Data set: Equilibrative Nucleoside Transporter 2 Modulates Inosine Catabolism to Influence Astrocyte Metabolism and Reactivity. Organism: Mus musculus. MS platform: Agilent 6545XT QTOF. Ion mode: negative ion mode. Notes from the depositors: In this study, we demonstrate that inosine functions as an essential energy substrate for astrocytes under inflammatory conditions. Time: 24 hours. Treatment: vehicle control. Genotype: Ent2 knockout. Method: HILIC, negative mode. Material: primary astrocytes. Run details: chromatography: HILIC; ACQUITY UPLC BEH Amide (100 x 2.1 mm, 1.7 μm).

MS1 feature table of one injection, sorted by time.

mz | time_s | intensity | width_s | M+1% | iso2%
99.0 | 18 | 2.9e2 | 5 | - | -
99.0 | 24 | 3.6e2 | 10 | - | -
234.0 | 30 | 2.9e2 | 8 | - | -
283.3 | 30 | 2.6e2 | 7 | - | -
117.0 | 35 | 3.6e2 | 12 | - | -
80.9 | 37 | 3.4e2 | 34 | - | -
117.0 | 41 | 3.4e2 | 6 | - | -
136.9 | 47 | 2.8e2 | 2 | - | -
283.3 | 47 | 2.7e2 | 8 | - | -
173.0 | 59 | 3.7e2 | 6 | - | -
201.0 | 65 | 3.4e2 | 5 | - | -
200.9 | 73 | 3.1e2 | 3 | - | -
115.0 | 89 | 2.7e2 | 5 | - | -
81.0 | 91 | 2.8e2 | 3 | - | -
71.0 | 92 | 2.6e2 | 3 | - | -
146.0 | 93 | 2.6e2 | 8 | - | -
255.2 | 98 | 3.0e2 | 16 | - | -
217.0 | 101 | 3.1e2 | 7 | - | -
181.0 | 113 | 3.7e2 | 5 | - | -
134.9 | 126 | 3.3e2 | 6 | - | -
97.0 | 127 | 3.7e2 | 3 | - | -
223.0 | 128 | 3.5e2 | 5 | - | -
134.9 | 129 | 3.7e2 | 4 | - | -
267.1 | 135 | 3.1e2 | 9 | - | -
203.1 | 136 | 3.7e2 | 6 | - | -
117.0 | 138 | 2.9e2 | 6 | - | -
255.2 | 141 | 2.9e2 | 8 | - | -
146.1 | 144 | 3.3e2 | 3 | - | -
122.0 | 157 | 3.2e2 | 15 | - | -
255.2 | 167 | 2.8e2 | 6 | - | -
67.0 | 170 | 3.6e2 | 3 | - | -
141.0 | 173 | 3.5e2 | 4 | - | -
255.2 | 174 | 2.9e2 | 9 | - | -
257.9 | 174 | 2.5e2 | 8 | - | -
67.0 | 175 | 3.0e2 | 5 | - | -
157.0 | 178 | 3.7e2 | 15 | - | -
202.0 | 179 | 3.0e2 | 4 | - | -
251.0 | 182 | 3.1e2 | 2 | - | -
107.0 | 183 | 3.7e2 | 4 | - | -
287.0 | 185 | 3.6e2 | 26 | - | -
206.0 | 188 | 3.4e2 | 4 | - | -
173.0 | 189 | 3.7e2 | 8 | - | -
197.0 | 189 | 3.2e2 | 6 | - | -
67.0 | 190 | 3.5e2 | 9 | - | -
742.8 | 198 | 3.3e2 | 3 | - | -
842.7 | 198 | 2.7e2 | 3 | - | -
854.7 | 199 | 3.2e2 | 2 | - | -
589.8 | 200 | 3.0e2 | 2 | - | -
1082.7 | 202 | 3.3e2 | 11 | - | -
1180.7 | 202 | 2.7e2 | 3 | - | -
1274.7 | 203 | 3.3e2 | 3 | - | -
1079.7 | 204 | 3.4e2 | 13 | - | -
885.8 | 204 | 2.9e2 | 9 | - | -
990.8 | 207 | 3.6e2 | 9 | - | -
1274.7 | 209 | 3.3e2 | 6 | - | -
1238.7 | 209 | 2.7e2 | 4 | - | -
1333.7 | 210 | 3.6e2 | 13 | - | -
847.8 | 212 | 2.4e2 | 3 | - | -
1059.7 | 213 | 2.4e2 | 3 | - | -
1238.7 | 213 | 3.0e2 | 6 | - | -
1285.7 | 215 | 3.5e2 | 12 | - | -
1332.7 | 216 | 2.9e2 | 7 | - | -
883.8 | 217 | 2.5e2 | 4 | - | -
1284.7 | 218 | 3.4e2 | 12 | - | -
1220.8 | 222 | 3.1e2 | 3 | - | -
1120.8 | 223 | 3.1e2 | 4 | - | -
1122.8 | 225 | 3.5e2 | 6 | - | -
572.9 | 225 | 3.4e2 | 5 | - | -
438.9 | 226 | 2.7e2 | 3 | - | -
1026.0 | 229 | 3.4e2 | 2 | - | -
1165.0 | 229 | 3.2e2 | 2 | - | -
950.9 | 231 | 3.7e2 | 2 | - | -
778.9 | 232 | 2.7e2 | 2 | - | -
516.9 | 232 | 2.7e2 | 2 | - | -
638.9 | 233 | 3.7e2 | 3 | - | -
201.0 | 234 | 3.4e2 | 16 | - | -
170.0 | 235 | 3.1e2 | 2 | - | -
159.0 | 237 | 2.5e2 | 2 | - | -
115.0 | 238 | 3.0e2 | 5 | - | -
84.0 | 239 | 3.5e2 | 5 | - | -
131.0 | 242 | 3.1e2 | 5 | - | -
115.0 | 249 | 3.1e2 | 5 | - | -
151.0 | 252 | 3.7e2 | 3 | - | -
173.0 | 257 | 2.9e2 | 3 | - | -
97.0 | 264 | 3.6e2 | 4 | - | -
173.0 | 266 | 3.3e2 | 3 | - | -
324.1 | 267 | 3.4e2 | 2 | - | -
391.0 | 272 | 3.2e2 | 2 | - | -
173.0 | 276 | 3.6e2 | 4 | - | -
217.0 | 276 | 2.9e2 | 3 | - | -
114.0 | 278 | 3.5e2 | 3 | - | -
72.0 | 278 | 3.3e2 | 2 | - | -
181.1 | 282 | 3.3e2 | 2 | - | -
217.0 | 294 | 3.0e2 | 15 | - | -
255.2 | 296 | 2.5e2 | 2 | - | -
78.0 | 300 | 2.6e2 | 12 | - | -
78.0 | 313 | 3.6e2 | 3 | - | -
428.0 | 314 | 3.3e2 | 2 | - | -
369.0 | 320 | 3.5e2 | 2 | - | -
229.0 | 323 | 3.4e2 | 4 | - | -
